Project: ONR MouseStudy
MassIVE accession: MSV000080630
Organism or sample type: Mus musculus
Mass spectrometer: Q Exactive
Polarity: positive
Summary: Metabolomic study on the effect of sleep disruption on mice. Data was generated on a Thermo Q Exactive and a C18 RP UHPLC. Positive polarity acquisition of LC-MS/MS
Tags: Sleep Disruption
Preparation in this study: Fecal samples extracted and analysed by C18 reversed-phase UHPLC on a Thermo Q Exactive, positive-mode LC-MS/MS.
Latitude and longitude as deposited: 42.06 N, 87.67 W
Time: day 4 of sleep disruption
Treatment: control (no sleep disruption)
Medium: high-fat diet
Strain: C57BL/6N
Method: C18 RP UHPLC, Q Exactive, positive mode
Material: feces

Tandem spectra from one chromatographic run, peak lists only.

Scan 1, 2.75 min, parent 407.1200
70.0656 : 5 | 72.0812 : 5 | 86.0967 : 13 | 146.0578 : 19 | 202.0840 : 100 | 203.0876 : 13 | 209.1183 : 5 | 281.1628 : 5 |
325.1523 : 59 | 326.1561 : 12

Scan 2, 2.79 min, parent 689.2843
86.0966 : 5 | 343.1656 : 54 | 344.1730 : 100 | 345.1768 : 18 | 440.2176 : 4 | 466.2347 : 5 | 469.2567 : 5 | 565.3018 : 7 |
591.3188 : 7 | 689.2853 : 10

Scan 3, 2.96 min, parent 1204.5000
126.0219 : 28 | 208.0643 : 23 | 317.2265 : 17 | 335.2368 : 77 | 336.2401 : 17 | 460.2519 : 54 | 478.2619 : 100 | 479.2658 : 24 |
514.2834 : 28 | 531.3083 : 20

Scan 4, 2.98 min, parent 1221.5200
126.0222 : 29 | 208.0641 : 19 | 335.2370 : 68 | 336.2402 : 16 | 460.2520 : 47 | 478.2617 : 100 | 479.2641 : 27 | 496.2748 : 13 |
514.2842 : 31 | 531.3108 : 29

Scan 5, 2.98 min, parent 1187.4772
126.0220 : 40 | 208.0639 : 35 | 317.2268 : 23 | 335.2370 : 95 | 460.2523 : 59 | 461.2545 : 17 | 478.2626 : 100 | 479.2652 : 23 |
496.2737 : 16 | 514.2841 : 23

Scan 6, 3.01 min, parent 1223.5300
126.0222 : 51 | 319.2433 : 23 | 335.2369 : 45 | 337.2526 : 65 | 460.2536 : 34 | 462.2679 : 100 | 478.2627 : 64 | 480.2776 : 26 |
498.2901 : 29 | 514.2819 : 28

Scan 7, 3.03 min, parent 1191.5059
126.0220 : 42 | 208.0640 : 15 | 209.1326 : 17 | 227.1435 : 17 | 319.2419 : 25 | 337.2524 : 50 | 462.2675 : 100 | 463.2707 : 23 |
480.2779 : 32 | 498.2887 : 15

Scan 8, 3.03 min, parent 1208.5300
126.0220 : 30 | 208.0639 : 12 | 209.1327 : 12 | 227.1435 : 13 | 319.2419 : 22 | 337.2523 : 48 | 462.2674 : 100 | 463.2707 : 23 |
480.2776 : 28 | 498.2886 : 19

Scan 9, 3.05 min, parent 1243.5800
126.0220 : 23 | 209.1326 : 10 | 227.1433 : 10 | 319.2415 : 22 | 337.2522 : 46 | 338.2556 : 10 | 462.2673 : 100 | 463.2709 : 34 |
480.2767 : 26 | 498.2873 : 19

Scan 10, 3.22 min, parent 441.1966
70.0655 : 13 | 72.0812 : 3 | 121.0648 : 2 | 145.0285 : 20 | 177.0548 : 100 | 178.0581 : 11 | 230.1137 : 10 | 248.1277 : 4 |
265.1546 : 28 | 266.1575 : 4

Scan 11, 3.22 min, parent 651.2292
72.0811 : 4 | 86.0967 : 11 | 120.0811 : 4 | 180.1021 : 6 | 500.2144 : 5 | 518.2261 : 9 | 536.2357 : 100 | 537.2390 : 33 |
554.2480 : 16 | 555.2495 : 5

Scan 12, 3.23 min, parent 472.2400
86.0967 : 7 | 124.0757 : 6 | 168.0657 : 6 | 180.1021 : 100 | 181.1054 : 10 | 303.1700 : 24 | 304.1731 : 5 | 346.1480 : 5 |
347.1605 : 28 | 348.1641 : 6

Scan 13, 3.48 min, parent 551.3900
70.0656 : 3 | 72.0810 : 3 | 86.0966 : 5 | 107.0858 : 3 | 119.0861 : 3 | 121.1014 : 4 | 135.1168 : 3 | 364.2556 : 4 |
365.2651 : 4 | 551.3965 : 100

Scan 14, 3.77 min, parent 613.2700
126.0220 : 39 | 180.1020 : 100 | 181.1055 : 29 | 227.1433 : 15 | 319.2419 : 23 | 337.2523 : 47 | 462.2674 : 98 | 463.2704 : 32 |
480.2779 : 34 | 498.2881 : 15

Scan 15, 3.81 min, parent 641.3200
124.0757 : 17 | 162.0914 : 11 | 180.1020 : 100 | 206.0812 : 23 | 280.1180 : 11 | 301.1536 : 20 | 303.1696 : 37 | 308.1126 : 39 |
398.2070 : 19 | 429.1646 : 16

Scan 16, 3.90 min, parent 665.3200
140.0682 : 34 | 148.0734 : 9 | 202.0838 : 28 | 343.1260 : 30 | 361.1367 : 23 | 455.1773 : 44 | 456.1816 : 10 | 457.1944 : 100 |
458.1985 : 20 | 665.3156 : 24

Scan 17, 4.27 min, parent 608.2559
276.0005 : 3 | 451.2522 : 10 | 469.2625 : 64 | 470.2655 : 21 | 487.2737 : 100 | 488.2771 : 36 | 567.2310 : 53 | 568.2363 : 15 |
585.2394 : 12 | 586.2462 : 6

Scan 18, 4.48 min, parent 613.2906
126.0220 : 26 | 202.0838 : 100 | 311.1361 : 66 | 313.1515 : 61 | 323.1363 : 20 | 325.1517 : 20 | 337.2521 : 32 | 462.2672 : 74 |
463.2707 : 21 | 480.2776 : 24

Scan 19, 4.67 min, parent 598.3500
59.0496 : 9 | 126.0219 : 18 | 162.0550 : 100 | 163.0585 : 8 | 190.0500 : 45 | 208.0606 : 85 | 209.0641 : 8 | 339.2692 : 7 |
464.2826 : 44 | 465.2856 : 19

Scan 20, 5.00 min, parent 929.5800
148.0038 : 6 | 186.8627 : 6 | 271.3383 : 6 | 308.7590 : 5 | 413.2677 : 10 | 414.2720 : 18 | 415.2825 : 100 | 416.2863 : 26 |
439.3187 : 62 | 440.3222 : 10

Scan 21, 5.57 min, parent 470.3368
172.0497 : 1 | 197.0813 : 1 | 213.0887 : 4 | 321.2764 : 53 | 322.2798 : 11 | 470.3372 : 100

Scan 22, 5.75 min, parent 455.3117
81.0701 : 3 | 109.1011 : 3 | 173.0212 : 100 | 174.0247 : 9 | 305.2801 : 3 | 455.3124 : 30

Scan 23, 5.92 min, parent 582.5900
227.1189 : 2 | 281.2946 : 39 | 282.2784 : 100 | 283.2825 : 17 | 286.1304 : 12 | 299.1382 : 34 | 299.3051 : 27 | 300.3077 : 4 |
537.5349 : 21 | 538.5382 : 7

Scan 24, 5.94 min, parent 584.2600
281.2943 : 18 | 282.2756 : 56 | 283.2816 : 48 | 284.2847 : 7 | 286.1310 : 27 | 299.1384 : 100 | 299.3041 : 14 | 300.1411 : 11 |
300.3083 : 15 | 538.5386 : 18

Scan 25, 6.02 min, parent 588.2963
65.8943 : 2 | 288.1459 : 27 | 301.1543 : 100 | 302.1583 : 11 | 466.2774 : 3

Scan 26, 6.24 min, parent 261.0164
107.0601 : 4 | 128.9844 : 8 | 152.9851 : 17 | 170.9957 : 17 | 176.0007 : 38 | 178.9875 : 5 | 184.9746 : 3 | 194.0110 : 100 |
195.0142 : 11 | 238.0012 : 25

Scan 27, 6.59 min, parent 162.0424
110.0048 : 100 | 114.9802 : 38 | 119.0100 : 51 | 121.0161 : 60 | 122.0714 : 11 | 132.9907 : 71 | 134.9862 : 12 | 139.0267 : 61 |
157.9859 : 31 | 162.0433 : 63

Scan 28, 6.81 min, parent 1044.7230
73.0470 : 12 | 91.0575 : 53 | 105.0733 : 12 | 147.1201 : 100 | 213.0068 : 12 | 214.9857 : 24 | 217.1990 : 10 | 229.0018 : 42 |
433.2973 : 68 | 434.2996 : 27

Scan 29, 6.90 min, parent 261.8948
152.9843 : 15 | 170.9952 : 25 | 172.9901 : 10 | 176.0004 : 40 | 177.9965 : 18 | 194.0111 : 100 | 195.0146 : 11 | 196.0066 : 60 |
238.0012 : 26 | 239.9962 : 17

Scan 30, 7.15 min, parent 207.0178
83.0606 : 16 | 115.9642 : 60 | 124.0871 : 24 | 133.9747 : 18 | 148.0871 : 18 | 149.0711 : 17 | 165.1137 : 100 | 166.0978 : 28 |
166.1170 : 7 | 184.0016 : 9

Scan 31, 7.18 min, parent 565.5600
276.9585 : 5 | 281.2948 : 28 | 282.2786 : 88 | 283.2821 : 25 | 299.3056 : 25 | 309.3263 : 24 | 310.3096 : 100 | 311.3120 : 15 |
327.3365 : 24 | 565.5634 : 7

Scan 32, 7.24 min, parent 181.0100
98.9613 : 8 | 114.9564 : 4 | 116.9720 : 100 | 125.9723 : 6 | 139.9880 : 85 | 140.0820 : 5 | 140.9960 : 17 | 148.9620 : 7 |
164.0819 : 5 | 171.9777 : 5

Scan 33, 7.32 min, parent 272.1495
64.9778 : 3 | 124.0871 : 3 | 148.0871 : 6 | 149.0711 : 6 | 162.9973 : 2 | 230.1404 : 51 | 231.1237 : 27 | 232.0696 : 27 |
232.1058 : 2 | 272.1502 : 100

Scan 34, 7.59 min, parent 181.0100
98.9614 : 8 | 116.9720 : 100 | 125.9723 : 7 | 138.1026 : 13 | 139.0980 : 7 | 139.9880 : 88 | 140.0819 : 12 | 140.9960 : 19 |
148.9621 : 7 | 164.0818 : 6

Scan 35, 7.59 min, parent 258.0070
80.9481 : 5 | 87.9771 : 100 | 90.9768 : 9 | 104.0084 : 72 | 105.0038 : 8 | 147.0143 : 17 | 148.0095 : 3 | 155.9647 : 3 |
190.0199 : 22

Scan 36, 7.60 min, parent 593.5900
64.9777 : 5 | 90.9768 : 5 | 123.1639 : 3 | 208.9545 : 3 | 309.3260 : 31 | 310.3086 : 100 | 311.3123 : 7 | 327.3367 : 27

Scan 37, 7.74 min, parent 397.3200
80.9481 : 3 | 83.0857 : 3 | 84.9601 : 3 | 192.9096 : 2 | 248.9005 : 3 | 321.3249 : 3 | 346.7858 : 3 | 379.3141 : 100 |
380.3171 : 36 | 397.3245 : 45
